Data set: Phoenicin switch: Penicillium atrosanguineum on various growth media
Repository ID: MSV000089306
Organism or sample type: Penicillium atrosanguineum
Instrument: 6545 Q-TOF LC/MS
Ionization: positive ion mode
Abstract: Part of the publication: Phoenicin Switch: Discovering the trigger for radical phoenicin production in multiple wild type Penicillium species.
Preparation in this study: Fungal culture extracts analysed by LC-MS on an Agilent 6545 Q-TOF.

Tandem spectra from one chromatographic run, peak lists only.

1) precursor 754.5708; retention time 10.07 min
(736.5703 1000)
(574.5160 379)
(754.5791 104)
(737.5765 66)
(592.5308 55)
(556.5042 50)

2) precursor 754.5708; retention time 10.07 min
(736.5709 1000)
(574.5180 707)
(556.5067 407)
(538.4960 202)
(280.2619 162)
(276.2674 124)
(575.5223 109)
(558.5200 82)
(737.5734 78)
(259.2436 73)
(394.3315 56)
(557.5080 53)
(526.4989 42)
(133.1002 40)

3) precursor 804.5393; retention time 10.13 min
(146.9810 1000)
(621.4854 727)
(86.0961 222)
(599.5009 140)
(465.2350 88)
(745.4727 71)
(622.4868 55)
(95.0843 46)
(71.0727 46)
(93.0679 38)
(235.1740 31)
(553.3856 26)
(147.1153 24)
(746.4811 24)

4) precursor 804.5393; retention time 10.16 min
(146.9813 1000)
(621.4840 801)
(86.0960 285)
(599.5017 141)
(745.4761 103)
(622.4873 52)
(465.2365 45)
(81.0694 33)
(804.5456 30)
(263.2344 23)
(135.1165 23)
(107.0841 21)

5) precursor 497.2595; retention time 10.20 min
(371.2190 1000)
(371.1978 457)
(479.2740 181)
(343.2201 161)
(341.1993 137)
(177.0527 133)
(245.1854 127)
(325.2103 106)
(186.2214 105)
(451.2606 100)
(183.0772 99)
(271.0985 90)
(183.0630 89)
(355.1534 77)

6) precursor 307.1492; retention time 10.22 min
(289.1431 1000)
(271.1326 176)
(175.0392 128)
(187.0401 51)
(261.1449 38)
(189.0548 26)
(193.0484 26)
(201.0542 21)

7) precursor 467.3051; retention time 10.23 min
(150.0645 1000)
(449.3026 762)
(57.0681 317)
(149.0543 230)
(97.1028 209)
(186.2235 204)
(391.2990 192)
(410.1999 169)
(434.2799 97)

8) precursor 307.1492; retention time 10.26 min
(289.1438 1000)
(271.1331 161)
(175.0386 118)
(201.0543 56)
(189.0550 33)
(159.0437 25)
(261.1477 22)
(290.1474 22)
(187.0402 21)

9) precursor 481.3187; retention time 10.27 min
(355.2236 1000)
(186.0633 262)
(121.0983 213)
(481.3223 185)
(290.1792 180)
(338.2561 50)

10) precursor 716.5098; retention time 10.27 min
(575.5042 1000)
(576.4929 63)
(698.4430 62)
(601.5318 56)
(575.9725 38)
(638.2083 34)
(307.1587 33)
(481.3260 29)

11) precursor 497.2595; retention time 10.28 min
(186.2207 1000)
(371.1971 270)
(166.0405 265)
(371.2171 225)
(369.2354 221)
(370.2455 190)
(283.1281 127)
(479.2280 121)

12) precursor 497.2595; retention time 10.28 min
(186.2225 1000)
(371.2224 443)
(371.2474 242)
(396.2712 178)
(409.1855 143)
(370.2455 136)
(451.3194 119)

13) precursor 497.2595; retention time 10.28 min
(186.2215 1000)
(297.1859 364)
(69.0709 98)

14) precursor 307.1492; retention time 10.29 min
(289.1426 1000)
(271.1320 169)
(175.0396 146)
(187.0364 62)
(163.0386 43)
(55.0547 34)
(215.0696 28)
(272.1354 27)
(261.1488 26)
(123.0420 21)
(189.0546 21)

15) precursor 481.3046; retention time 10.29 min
(355.2240 1000)
(325.2117 406)
(95.0100 268)
(435.3238 173)
(478.4182 94)
(433.3076 92)
(150.0643 75)
(437.3467 68)
(165.0505 56)
(355.9089 34)
(478.6752 31)

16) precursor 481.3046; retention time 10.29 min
(355.2222 1000)
(463.2773 142)
(393.2699 68)
(69.0709 50)
(355.3093 44)
(283.1161 36)
(356.4282 33)
(150.0603 33)
(354.9837 21)
(356.2285 21)

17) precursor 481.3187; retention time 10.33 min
(355.2249 1000)
(166.0582 764)
(355.2770 520)
(441.3016 401)
(148.0473 301)
(409.3391 78)

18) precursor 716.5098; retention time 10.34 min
(716.5198 1000)
(575.5015 569)
(576.5037 114)
(575.5722 33)
(576.2687 22)
(601.5156 18)
(71.0847 16)
(575.8456 15)
(712.9291 13)

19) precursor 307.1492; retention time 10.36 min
(289.1432 1000)
(175.0385 158)
(271.1328 121)
(189.0532 74)
(229.0876 36)
(187.0356 29)
(201.0569 27)
(177.0552 25)
(151.0358 24)
(201.0284 22)
(173.0195 21)
(261.1428 21)

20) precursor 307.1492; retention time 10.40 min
(289.1433 1000)
(175.0392 132)
(187.0400 124)
(271.1319 120)
(191.0334 31)
(189.0536 23)
(201.0532 23)
(207.0658 22)
(215.0696 20)

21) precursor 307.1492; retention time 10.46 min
(289.1432 1000)
(175.0398 192)
(271.1321 122)
(187.0366 61)
(151.1459 35)
(150.0333 28)
(215.0697 24)
(165.0532 21)
(201.0532 20)

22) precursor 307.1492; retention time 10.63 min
(289.1428 1000)
(307.1528 763)
(271.1272 117)
(191.0318 42)
(261.1473 25)

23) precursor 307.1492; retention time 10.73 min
(289.1424 1000)
(175.0393 148)
(271.1309 113)
(191.0325 44)
(55.0531 26)
(145.0642 26)
(187.0362 22)
(261.1418 22)
(215.0697 20)

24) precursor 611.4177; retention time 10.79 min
(337.2748 1000)
(275.1594 851)
(186.2188 641)
(43.0154 331)
(67.0540 287)
(263.2291 250)
(331.1797 237)
(337.1562 231)
(186.8230 168)
(232.9789 107)
(289.1671 71)
(383.2635 45)

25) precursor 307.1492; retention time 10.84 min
(289.1432 1000)
(175.0391 507)
(271.1339 146)
(189.0549 90)
(177.0159 88)
(187.0356 56)
(165.0710 45)
(201.0542 40)
(117.0666 39)
(203.0705 38)
(290.0497 29)

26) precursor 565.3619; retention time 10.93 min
(211.0567 1000)
(79.0144 646)
(282.2795 645)
(310.3102 621)
(361.1982 372)
(308.1576 339)
(81.0694 333)
(253.1007 310)
(97.1026 278)
(175.1080 274)
(139.0340 257)
(95.0834 246)
(124.9390 238)
(93.0714 221)

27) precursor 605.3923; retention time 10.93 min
(542.3936 1000)
(605.3985 253)
(559.3947 232)
(541.3861 209)
(487.3353 97)
(543.4011 83)
(263.1563 71)
(431.2747 60)
(445.2892 56)
(391.2445 52)
(513.5035 44)
(418.2678 44)
(419.2792 36)
(208.1021 35)

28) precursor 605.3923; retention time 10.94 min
(431.2763 1000)
(209.1152 639)
(473.3236 287)
(79.0140 280)
(60.0430 247)
(251.0874 224)
(139.0381 219)
(445.2845 209)
(268.1309 208)
(314.1272 203)
(133.1013 197)
(361.1971 189)
(333.1638 183)
(359.2490 175)

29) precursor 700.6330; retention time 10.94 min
(682.6328 1000)
(664.6168 210)
(282.2768 192)
(683.6408 156)
(646.6100 121)
(318.3007 89)
(252.2708 70)
(300.2920 69)
(472.4049 57)
(153.1587 50)
(125.1325 47)
(647.6199 40)
(265.2461 35)
(454.3794 30)

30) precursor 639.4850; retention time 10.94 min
(571.4000 1000)
(467.3629 289)
(565.3687 233)
(636.6456 117)

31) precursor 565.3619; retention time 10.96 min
(565.3682 1000)
(418.2685 685)
(269.1729 365)
(519.3620 348)
(223.1284 305)
(79.0140 256)
(445.2908 182)
(235.1219 180)
(502.3646 164)
(295.1495 143)
(307.1523 129)
(310.3103 123)
(531.4043 121)
(123.1147 121)

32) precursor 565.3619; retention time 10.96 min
(211.0591 1000)
(282.2782 888)
(84.0880 493)
(375.2501 492)
(79.0162 484)
(281.2921 377)
(361.1966 371)
(57.0320 370)
(101.0693 335)
(81.0693 216)
(310.3104 194)
(95.0840 187)
(165.1242 131)
(351.2107 115)

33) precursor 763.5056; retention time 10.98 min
(101.0701 1000)
(763.5163 323)
(102.0907 113)
(60.0436 74)
(59.0594 23)

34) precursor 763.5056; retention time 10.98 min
(101.0704 1000)
(60.0435 321)
(59.0595 244)
(102.0904 43)

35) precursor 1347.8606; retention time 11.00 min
(1347.8802 1000)
(685.4348 576)
(686.4324 36)

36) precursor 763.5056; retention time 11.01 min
(101.0701 1000)
(763.5170 324)
(102.0905 120)
(60.0434 63)
(59.0594 27)

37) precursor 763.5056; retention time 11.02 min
(101.0702 1000)
(60.0434 280)
(59.0595 197)
(102.0905 35)

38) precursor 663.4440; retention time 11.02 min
(663.4530 1000)
(607.3887 876)
(551.3284 622)
(495.2671 180)
(608.3911 142)
(429.2170 46)
(495.5020 32)
(383.1361 27)
(607.4619 23)
(439.2058 21)
(555.2651 18)

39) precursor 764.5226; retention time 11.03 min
(102.0909 1000)
(60.0438 366)
(101.0704 339)

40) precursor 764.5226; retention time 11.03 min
(102.0909 1000)
(60.0438 968)
(101.0704 637)
(59.0597 47)

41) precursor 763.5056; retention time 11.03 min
(101.0705 1000)
(763.5165 306)
(102.0907 172)
(60.0440 47)
(59.0598 30)

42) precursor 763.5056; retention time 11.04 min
(101.0704 1000)
(60.0437 288)
(59.0596 150)
(102.0905 39)

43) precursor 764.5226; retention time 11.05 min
(102.0906 1000)
(101.0700 430)
(764.5336 400)
(60.0436 339)

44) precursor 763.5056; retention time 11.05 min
(101.0702 1000)
(763.5168 280)
(102.0906 117)
(60.0432 55)
(59.0595 25)

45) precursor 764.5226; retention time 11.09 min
(102.0906 1000)
(101.0698 495)
(764.5323 416)
(60.0434 317)

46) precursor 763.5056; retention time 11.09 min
(101.0702 1000)
(763.5156 236)
(102.0905 101)
(60.0434 91)
(59.0591 35)

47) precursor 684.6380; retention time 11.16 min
(666.6381 1000)
(426.3957 186)
(300.2863 180)
(282.2791 173)
(648.6247 144)
(384.3838 138)
(667.6341 133)
(631.6161 103)
(60.0432 97)
(259.1964 68)
(283.2740 39)
(264.2621 38)
(662.5516 36)
(649.9533 34)

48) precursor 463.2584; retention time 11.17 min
(463.2646 1000)
(291.1518 110)
(235.1277 108)
(251.1205 48)
(166.0497 29)
(269.1777 28)
(236.1352 12)

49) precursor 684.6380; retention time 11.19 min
(666.6377 1000)
(684.6481 611)
(282.2787 172)
(60.0432 102)
(264.2625 95)
(648.6354 77)
(349.3486 76)
(630.6176 65)
(384.3836 65)
(649.6274 51)
(426.3864 46)
(300.2852 44)
(69.0679 43)
(667.6418 41)

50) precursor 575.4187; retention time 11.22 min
(549.5391 1000)
(235.1314 644)
(575.4200 411)
(97.0995 223)
(57.0315 162)
(131.1058 105)
(85.0988 103)
(81.0724 73)
(549.5870 43)
(109.0999 37)

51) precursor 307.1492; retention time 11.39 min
(289.1429 1000)
(193.0483 201)
(290.1440 65)
(289.2496 42)
(289.9907 25)

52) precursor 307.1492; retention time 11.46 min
(289.1430 1000)
(271.1295 103)
(202.1532 102)
(69.0714 75)
(205.0473 66)
(289.2603 40)
(175.0392 35)
(189.0501 31)

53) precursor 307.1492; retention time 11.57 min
(289.1424 1000)
(271.1271 246)
(175.0396 189)
(290.1462 69)
(193.0487 58)
(215.0702 50)
(187.0362 47)
(261.1479 35)
(189.0550 30)

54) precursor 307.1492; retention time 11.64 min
(289.1425 1000)
(175.0396 146)
(271.1313 138)
(187.0402 106)
(201.0531 70)
(290.1444 43)
(215.0681 33)
(288.1692 20)

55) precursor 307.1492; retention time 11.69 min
(289.1428 1000)
(175.0379 276)
(271.1331 149)
(187.0354 132)
(191.0367 108)
(201.0876 83)
(107.0840 62)
(193.1587 55)
(177.0159 53)
(290.1424 47)
(145.0642 39)
(261.1421 36)
(289.7787 21)

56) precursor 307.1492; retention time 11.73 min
(289.1432 1000)
(175.0386 172)
(271.1308 153)
(307.1512 57)
(261.1479 46)
(221.1490 45)
(187.0406 33)
(201.0500 25)
(189.1690 24)
(289.7261 24)

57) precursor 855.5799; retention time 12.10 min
(809.5892 1000)
(810.5964 151)
(85.0759 62)
(809.4690 47)
(811.0020 42)
(140.0697 36)
(809.8410 32)
(809.9502 31)
(791.5695 28)
(356.1541 27)
(810.0082 24)
(781.5884 22)
(853.8874 22)
(529.3434 20)

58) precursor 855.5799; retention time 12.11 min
(809.5891 1000)
(637.4778 971)
(529.3450 874)
(67.0520 407)
(319.2261 332)
(513.3572 278)
(109.0996 234)
(195.0994 223)
(511.3372 204)
(810.5890 176)
(211.0892 163)
(107.0838 161)
(641.4263 158)
(82.0712 135)

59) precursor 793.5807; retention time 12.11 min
(513.3559 1000)
(195.0982 781)
(621.4816 418)
(491.3764 308)
(492.3689 233)
(221.1549 201)
(95.0839 190)
(599.4974 175)
(155.1066 149)
(725.4844 133)
(492.3228 127)
(159.1139 108)
(639.6509 108)
(553.3945 99)

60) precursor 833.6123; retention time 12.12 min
(833.6242 1000)
(553.3820 296)
(235.1302 198)
(621.4831 74)
(531.4047 47)
(93.0702 25)
(554.3864 24)
(133.1002 24)
(599.4984 23)
(147.1157 21)
(97.0997 17)
(107.0842 12)
(622.4941 11)
(333.1642 11)

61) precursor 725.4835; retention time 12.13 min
(445.2548 1000)
(553.3852 830)
(513.3529 773)
(235.1307 685)
(195.0996 324)
(81.0684 202)
(491.3712 140)
(133.1002 127)
(91.0530 123)
(531.4045 82)
(236.1302 78)
(93.0694 69)
(155.1104 61)
(95.0839 60)

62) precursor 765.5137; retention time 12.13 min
(553.3860 1000)
(485.2899 523)
(235.1303 315)
(554.3946 188)
(531.4046 129)
(275.1599 104)
(60.0432 98)
(463.3076 97)
(149.1305 89)
(177.1266 89)
(157.0969 77)
(486.2828 76)
(554.1342 30)
(159.1139 30)

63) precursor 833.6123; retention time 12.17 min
(833.6226 1000)
(553.3806 396)
(235.1288 165)
(599.4970 52)
(531.4045 39)
(67.0551 38)
(600.5129 35)
(532.3894 31)
(555.3958 30)
(621.4855 28)
(531.3567 28)
(263.2302 21)
(554.3375 14)

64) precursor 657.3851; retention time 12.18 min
(445.2552 1000)
(485.2844 569)
(235.1307 326)
(109.1002 272)
(423.2740 187)
(195.1354 106)
(139.1076 102)
(46.0639 96)
(486.2843 71)
(67.0542 68)
(95.0837 63)
(83.0841 58)
(186.2220 52)
(149.1641 38)

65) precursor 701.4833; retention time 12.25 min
(529.3836 1000)
(445.2547 707)
(155.1022 409)
(195.0960 358)
(489.3468 336)
(133.1001 227)
(392.0244 202)
(97.0982 196)
(235.1329 196)
(467.3730 190)
(67.0523 173)
(490.3540 173)
(673.3878 164)
(195.1392 139)

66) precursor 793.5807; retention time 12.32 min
(793.5921 1000)
(513.3549 410)
(621.4851 317)
(263.2354 155)
(195.0982 110)
(137.1333 102)
(514.5855 84)
(133.1000 68)
(514.3503 66)
(185.9738 47)
(491.3261 34)
(517.9180 31)
(725.4980 30)
(193.1733 14)

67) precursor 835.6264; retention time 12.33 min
(553.3865 1000)
(235.1290 805)
(555.4036 658)
(60.0439 542)
(67.0523 436)
(601.5220 312)
(121.0982 208)
(623.4965 194)
(391.2104 133)
(767.5547 128)
(111.0760 127)
(93.0687 96)
(109.0997 81)
(553.7361 81)

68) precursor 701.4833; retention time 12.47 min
(445.2548 1000)
(489.3573 549)
(529.3854 521)
(235.1290 476)
(67.0530 344)
(111.1165 283)
(97.0995 193)
(490.3601 167)
(155.1064 152)
(468.3654 141)
(195.0948 115)
(153.0920 74)
(467.3786 67)
(530.3936 56)

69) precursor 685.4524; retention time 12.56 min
(513.3550 1000)
(405.2242 687)
(685.4611 562)
(195.0992 290)
(109.0999 285)
(491.3716 252)
(196.1023 182)
(155.1061 158)
(617.3566 151)
(93.0689 144)
(383.2459 102)
(337.2706 79)
(235.1298 78)
(514.3579 53)

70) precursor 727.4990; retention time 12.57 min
(727.5095 1000)
(555.3989 469)
(235.1303 384)
(445.2593 219)
(515.3629 213)
(135.1147 119)
(493.3891 88)
(95.0835 69)
(135.0769 67)
(81.0693 66)
(195.0993 50)
(533.4137 40)
(556.8217 37)
(236.1350 29)

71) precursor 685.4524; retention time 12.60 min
(513.3522 1000)
(405.2245 906)
(109.1003 652)
(155.1041 443)
(491.3688 296)
(383.2325 240)
(445.2531 239)
(406.2269 233)
(107.0840 216)
(492.3760 215)
(195.0954 113)
(514.3893 57)
(443.0825 36)

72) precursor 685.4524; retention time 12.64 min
(685.4625 1000)
(405.2239 453)
(513.3555 433)
(195.0978 277)
(155.1036 251)
(501.3658 132)
(318.8432 34)

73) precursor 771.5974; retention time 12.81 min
(771.6071 1000)
(515.3671 265)
(195.0974 218)
(93.0688 154)
(577.5113 138)
(239.2365 125)
(57.0682 122)
(155.1100 104)
(489.3450 101)
(248.2417 93)
(493.3891 67)
(599.4974 33)

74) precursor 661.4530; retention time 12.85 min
(109.0997 1000)
(489.3500 856)
(405.2228 798)
(195.0994 739)
(155.1048 468)
(95.0835 436)
(467.3638 315)
(55.0546 178)
(468.9490 174)
(383.2328 135)
(577.8801 52)
(405.7534 22)

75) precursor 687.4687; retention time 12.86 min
(687.4789 1000)
(515.3668 516)
(405.2235 452)
(109.0999 269)
(493.3861 155)
(195.0986 132)
(191.1796 94)
(383.2459 76)
(81.0695 55)
(95.0871 49)
(99.0814 48)
(516.3732 40)
(265.2551 32)
(494.2871 24)

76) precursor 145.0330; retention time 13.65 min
(62.9817 1000)
(104.0094 361)
(55.9339 101)
(62.9292 56)
(103.9567 36)
(96.9603 31)
(85.0287 30)
(72.9357 22)

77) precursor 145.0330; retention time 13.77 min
(104.0088 1000)
(96.9611 151)
(62.9819 149)
(103.9567 77)
(73.9456 48)
(100.9658 36)
(145.0360 33)
(85.9431 31)

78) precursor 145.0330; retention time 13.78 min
(62.9819 1000)
(104.0092 463)
(55.9334 172)
(62.9287 80)
(59.9391 46)
(60.9865 38)
(96.9605 29)
(57.9333 28)

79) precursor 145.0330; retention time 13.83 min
(104.0089 1000)
(96.9610 164)
(62.9819 157)
(55.9342 61)
(103.9549 60)
(101.9370 24)
(73.9457 20)

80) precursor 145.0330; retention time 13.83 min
(62.9819 1000)
(104.0090 358)
(55.9338 126)
(103.9569 57)
(62.9288 45)
(60.9857 38)
(102.9480 21)

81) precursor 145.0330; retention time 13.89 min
(104.0086 1000)
(96.9610 135)
(62.9818 131)
(55.9347 29)
(85.9458 29)
(84.9593 28)

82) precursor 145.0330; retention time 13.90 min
(62.9820 1000)
(104.0093 447)
(55.9340 145)
(59.9392 27)
(62.9296 26)

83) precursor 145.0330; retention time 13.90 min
(62.9819 1000)
(72.9360 103)
(55.9337 102)
(56.9423 25)
(62.9288 23)
(104.0076 21)

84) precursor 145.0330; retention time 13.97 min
(62.9820 1000)
(104.0093 759)
(55.9345 130)
(96.9605 51)
(72.9383 48)
(62.9292 41)
(45.9803 37)
(92.9429 28)
